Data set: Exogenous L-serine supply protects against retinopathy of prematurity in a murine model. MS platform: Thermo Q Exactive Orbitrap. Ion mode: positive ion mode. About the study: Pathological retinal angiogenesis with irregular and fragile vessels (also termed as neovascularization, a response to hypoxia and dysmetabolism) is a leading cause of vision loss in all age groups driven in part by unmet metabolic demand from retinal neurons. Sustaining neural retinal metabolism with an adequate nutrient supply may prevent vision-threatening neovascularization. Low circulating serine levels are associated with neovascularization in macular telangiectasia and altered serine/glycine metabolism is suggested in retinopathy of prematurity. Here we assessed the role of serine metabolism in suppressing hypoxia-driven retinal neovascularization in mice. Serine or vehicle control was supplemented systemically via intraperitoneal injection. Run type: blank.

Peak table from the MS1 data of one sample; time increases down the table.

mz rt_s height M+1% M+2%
297.922 178 1.7e4 - -
161.132 178 1.5e4 - -
249.148 178 1.5e4 - -
209.153 180 5.6e4 - -
219.137 180 5.3e4 - -
326.195 180 4.6e4 - -
122.009 180 4.4e4 - -
193.122 180 4.0e4 - -
137.060 180 3.9e4 - -
217.122 180 3.6e4 - -
209.117 180 3.5e4 - -
175.148 180 3.4e4 - -
107.086 180 3.2e4 - -
214.179 180 3.2e4 - -
184.169 180 2.7e4 - -
237.148 180 2.6e4 - -
267.194 180 2.5e4 - -
183.065 180 2.4e4 - -
251.164 180 2.4e4 - -
72.045 180 2.3e4 - -
225.148 180 2.3e4 - -
213.148 180 2.1e4 - -
205.122 180 1.7e4 - -
211.169 181 5.2e4 - -
123.044 181 5.0e4 - -
193.158 181 4.7e4 - -
317.210 181 4.1e4 - -
105.070 181 3.7e4 - -
333.166 181 3.6e4 - -
194.153 181 3.6e4 - -
173.164 181 3.2e4 - -
255.122 181 2.9e4 - -
221.153 181 2.6e4 - -
285.997 181 2.5e4 - -
303.010 181 2.4e4 - -
93.070 181 2.2e4 - -
139.075 181 2.1e4 - -
207.137 181 2.1e4 - -
328.211 181 1.8e4 - -
131.085 181 1.5e4 - -
111.081 183 5.3e4 - -
101.060 183 4.4e4 - -
265.179 183 4.3e4 - -
109.065 183 3.3e4 - -
133.101 183 3.2e4 - -
200.164 183 2.9e4 - -
125.096 183 2.7e4 - -
237.111 183 2.4e4 - -
344.206 183 2.1e4 - -
270.944 183 2.1e4 - -
171.101 183 1.9e4 - -
425.309 183 1.9e4 - -
281.174 183 1.8e4 - -
111.044 183 1.7e4 - -
183.137 183 1.7e4 - -
251.200 183 1.4e4 - -
141.127 183 1.4e4 - -
207.057 184 4.5e4 - -
137.096 184 3.7e4 - -
153.091 184 3.4e4 - -
123.117 184 3.2e4 - -
151.111 184 2.6e4 - -
269.174 184 2.6e4 - -
173.080 184 2.4e4 - -
197.153 184 2.3e4 - -
190.126 184 2.1e4 - -
420.008 184 1.7e4 - -
208.096 184 1.6e4 - -
408.168 184 1.5e4 - -
220.088 184 1.4e4 - -
211.096 185 5.3e4 - -
105.034 185 5.1e4 - -
341.040 185 4.4e4 - -
181.064 185 4.2e4 - -
279.077 185 3.7e4 - -
356.046 185 3.0e4 - -
269.210 185 2.4e4 - -
155.070 185 2.3e4 - -
343.038 185 2.2e4 - -
127.112 185 2.1e4 - -
216.195 185 2.0e4 - -
95.050 185 1.7e4 - -
224.083 187 3.3e4 - -
141.091 187 2.2e4 - -
265.143 187 2.0e4 - -
225.042 187 1.8e4 - -
272.257 187 1.7e4 - -
151.075 187 1.3e4 - -
106.053 187 1.2e4 - -
247.132 187 1.2e4 - -
133.086 187 1.0e4 - -
150.091 187 9.8e3 - -
199.096 187 8.9e3 - -
224.185 188 3.8e4 - -
158.081 188 2.6e4 - -
213.159 188 2.5e4 - -
107.071 188 2.2e4 - -
179.063 188 1.9e4 - -
212.019 188 1.9e4 - -
254.091 188 1.4e4 - -
331.203 188 1.2e4 - -
198.148 188 1.1e4 - -
89.060 189 2.6e4 - -
326.253 189 2.5e4 - -
186.148 189 1.4e4 - -
225.159 189 1.3e4 - -
115.075 191 4.3e4 - -
174.112 191 2.6e4 - -
396.077 191 2.3e4 - -
267.158 191 2.2e4 - -
200.094 191 2.0e4 - -
167.070 191 1.9e4 - -
157.086 191 1.2e4 - -
353.935 191 1.2e4 - -
164.107 191 1.1e4 - -
215.163 191 1.0e4 - -
144.950 192 4.2e4 - -
255.158 192 3.0e4 - -
231.950 192 2.7e4 - -
199.132 192 2.0e4 - -
245.966 192 1.8e4 - -
158.096 192 1.5e4 - -
218.955 192 1.4e4 - -
227.163 192 1.3e4 - -
149.013 192 1.3e4 - -
298.920 192 9.9e3 - -
334.898 192 9.8e3 - -
70.066 192 8.7e3 - -
169.085 193 4.6e4 - -
145.013 193 4.3e4 - -
230.247 193 3.6e4 - -
99.044 193 2.1e4 - -
113.096 193 2.1e4 - -
201.159 193 2.0e4 - -
142.122 195 2.7e4 - -
295.211 195 2.7e4 - -
283.237 195 2.1e4 - -
215.138 195 1.0e4 - -
151.086 195 7.8e3 - -
244.226 196 4.2e4 - -
211.132 196 3.2e4 - -
218.138 196 3.2e4 - -
234.917 196 2.6e4 - -
246.242 196 2.4e4 - -
227.127 196 2.3e4 - -
331.189 196 2.2e4 - -
456.316 196 2.1e4 - -
152.016 196 1.9e4 - -
146.948 196 1.6e4 - -
136.112 196 1.4e4 - -
168.065 196 1.4e4 - -
184.133 196 1.2e4 - -
170.153 196 1.1e4 - -
262.164 196 1.0e4 - -
496.338 196 9.6e3 - -
219.047 196 9.3e3 - -
174.127 196 7.8e3 - -
347.242 196 7.3e3 - -
145.014 197 4.3e4 - -
165.091 197 4.0e4 - -
154.122 197 3.7e4 - -
158.117 197 2.6e4 - -
255.921 197 1.9e4 - -
147.012 197 1.7e4 - -
210.112 197 1.2e4 - -
228.124 197 1.2e4 - -
74.108 197 7.9e3 - -
203.127 199 2.8e4 - -
131.107 199 2.0e4 - -
157.133 199 1.4e4 - -
270.315 199 1.2e4 - -
237.169 200 4.7e4 - -
99.081 200 4.1e4 - -
398.274 200 4.0e4 - -
185.128 200 3.6e4 - -
87.045 200 3.2e4 - -
147.055 200 3.1e4 - -
324.845 200 2.7e4 - -
194.885 200 2.7e4 - -
240.231 200 2.1e4 - -
219.899 200 1.8e4 - -
322.846 200 1.8e4 - -
187.144 200 1.3e4 - -
182.117 200 1.2e4 - -
147.080 200 1.1e4 - -
253.143 200 9.9e3 - -
196.884 200 7.6e3 - -
210.169 201 5.4e4 - -
198.185 201 4.2e4 - -
215.978 201 3.7e4 - -
155.106 201 3.6e4 - -
325.221 201 3.4e4 - -
151.123 201 3.2e4 - -
197.117 201 3.0e4 - -
277.179 201 2.6e4 - -
284.330 201 2.1e4 - -
201.111 201 2.0e4 - -
229.143 201 2.0e4 - -
156.102 201 1.7e4 - -
648.378 201 1.7e4 - -
225.110 201 1.6e4 - -
127.075 201 1.5e4 - -
195.101 201 1.4e4 - -
152.107 201 1.3e4 - -
140.070 201 1.3e4 - -
223.153 201 1.2e4 - -
241.143 201 1.1e4 - -
168.101 201 1.1e4 - -
191.106 201 8.0e3 - -
157.122 201 6.3e3 - -
281.026 203 5.3e4 - -
323.205 203 5.2e4 - -
212.164 203 3.8e4 - -
177.054 203 3.7e4 - -
172.115 203 2.9e4 - -
185.117 203 2.8e4 - -
218.211 203 2.6e4 - -
190.057 203 2.5e4 - -
175.132 203 2.3e4 - -
230.139 203 2.2e4 - -
230.174 203 1.9e4 - -
213.112 203 1.8e4 - -
520.331 203 1.7e4 - -
245.185 203 1.6e4 - -
692.402 203 1.4e4 - -
94.066 203 1.3e4 - -
200.127 203 1.2e4 - -
131.070 203 1.0e4 - -
273.060 203 8.9e3 - -
108.056 204 5.5e4 - -
195.087 204 5.2e4 - -
127.050 204 5.0e4 - -
134.071 204 4.7e4 - -
141.066 204 4.2e4 - -
169.072 204 4.1e4 - -
139.086 204 4.0e4 - -
168.113 204 3.9e4 - -
184.108 204 3.9e4 - -
148.087 204 3.7e4 - -
96.056 204 3.7e4 - -
172.071 204 3.5e4 - -
111.067 204 3.0e4 - -
187.003 204 2.7e4 - -
101.035 204 2.6e4 - -
175.097 204 2.5e4 - -
129.102 204 2.5e4 - -
107.061 204 2.3e4 - -
177.112 204 2.3e4 - -
102.055 204 2.1e4 - -
225.097 204 1.9e4 - -
180.101 204 1.8e4 - -
204.123 204 1.0e4 - -
315.299 205 2.3e4 - -
267.179 205 1.9e4 - -
432.279 205 1.8e4 - -
476.305 205 1.7e4 - -
540.327 205 1.5e4 - -
221.897 205 1.5e4 - -
184.060 205 1.5e4 - -
231.170 205 1.3e4 - -
144.102 205 1.2e4 - -
518.316 205 1.1e4 - -
316.283 205 1.0e4 - -
192.887 206 3.2e4 - -
125.060 206 2.8e4 - -
135.101 206 2.6e4 - -
146.948 206 2.2e4 - -
388.253 206 2.0e4 - -
147.977 206 1.4e4 - -
154.086 206 1.3e4 - -
562.341 206 1.1e4 - -
105.074 206 1.1e4 - -
326.843 206 1.1e4 - -
122.057 206 7.1e3 - -
89.071 208 5.0e4 - -
89.035 208 3.0e4 - -
103.087 208 2.5e4 - -
169.133 208 9.1e3 - -
145.979 209 2.8e4 - -
265.164 209 2.7e4 - -
97.992 209 1.8e4 - -
204.043 209 9.4e3 - -
131.089 209 9.0e3 - -
213.073 209 9.0e3 - -
133.031 209 7.4e3 - -
200.073 209 7.1e3 - -
212.089 209 6.1e3 - -
140.107 210 2.2e4 - -
103.076 213 1.6e4 - -
209.116 213 6.5e3 - -
116.071 214 4.0e4 - -
344.227 214 3.9e4 17 -
128.953 214 1.3e4 - -
303.924 214 1.1e4 - -
359.024 214 1.0e4 - -
89.108 214 9.3e3 - -
292.120 214 9.3e3 - -
170.081 214 8.9e3 - -
249.184 214 6.4e3 - -
99.044 214 6.2e3 - -
144.065 214 5.9e3 - -
332.963 216 5.5e4 18 19
217.154 216 3.8e4 - -
168.993 216 3.4e4 - -
174.148 216 1.7e4 - -
274.935 216 1.4e4 - -
166.985 216 9.7e3 - -
400.894 216 9.6e3 - -
225.998 216 7.0e3 - -
680.478 216 6.3e3 - -
183.988 217 3.4e4 - -
179.127 217 2.1e4 - -
349.909 217 1.8e4 - -
229.914 217 1.7e4 - -
327.200 217 1.5e4 - -
268.045 217 1.2e4 - -
117.102 217 1.1e4 - -
351.907 217 9.1e3 - -
135.013 217 8.1e3 - -
159.047 217 6.5e3 - -
207.004 219 1.4e4 - -
106.086 219 9.4e3 - -
157.169 219 8.4e3 - -
283.044 219 8.3e3 - -
133.105 219 7.8e3 - -
150.112 219 7.6e3 - -
184.921 219 7.2e3 - -
140.070 219 7.0e3 - -
78.338 219 6.8e3 - -
283.174 220 5.6e4 14 -
317.936 220 2.1e4 - -
122.009 220 1.7e4 - -
227.943 220 1.7e4 - -
303.996 220 1.3e4 - -
319.935 220 1.0e4 - -
240.997 220 9.3e3 - -
148.096 220 7.9e3 - -
225.014 220 7.4e3 - -
122.106 220 6.7e3 - -
664.455 220 5.9e3 - -
209.138 221 1.0e4 - -
144.138 221 9.4e3 - -
301.204 221 8.5e3 - -
183.004 222 3.0e4 - -
95.049 222 8.4e3 - -
373.120 224 7.1e3 - -
147.076 224 6.3e3 - -
129.102 225 2.4e4 - -
177.102 225 9.4e3 - -
198.052 226 4.2e4 - -
751.564 226 7.3e3 - -
98.097 226 7.3e3 - -
173.080 226 6.8e3 - -
118.032 226 6.8e3 - -
242.972 226 6.2e3 - -
114.113 228 1.0e4 - -
152.128 229 9.5e3 - -
124.112 229 7.2e3 - -
225.041 229 6.6e3 - -
267.158 229 5.9e3 - -
300.201 230 5.4e4 - -
120.056 230 2.2e4 - -
116.064 230 1.8e4 - -
222.052 230 1.0e4 - -
137.025 230 9.4e3 - -
420.317 230 7.2e3 - -
184.112 230 6.8e3 - -
172.169 230 6.0e3 - -
343.951 232 6.9e3 - -
240.151 234 2.7e4 - -
241.104 234 1.2e4 - -
372.318 234 1.2e4 - -
402.107 234 6.6e3 - -
165.077 234 6.5e3 - -
309.226 234 6.2e3 - -
638.571 234 5.8e3 - -
469.937 236 8.9e3 - -
356.290 236 6.6e3 - -
391.959 237 1.8e4 - -
256.175 238 4.3e4 - -
299.099 238 1.2e4 - -
393.285 238 9.6e3 - -
84.437 238 7.5e3 - -
213.073 238 6.6e3 - -
199.096 238 6.5e3 - -
376.258 240 1.0e4 - -
228.195 240 6.2e3 - -
221.897 243 1.1e4 - -
250.085 243 1.0e4 - -
182.138 243 7.6e3 - -
421.334 243 7.0e3 - -
429.011 243 6.0e3 - -
124.076 245 1.1e4 - -
99.067 247 5.7e4 - -
139.098 247 5.5e4 - -
165.077 247 5.2e4 - -
170.092 247 5.1e4 - -
124.050 247 4.8e4 - -
96.056 247 4.5e4 - -
193.108 247 4.4e4 - -
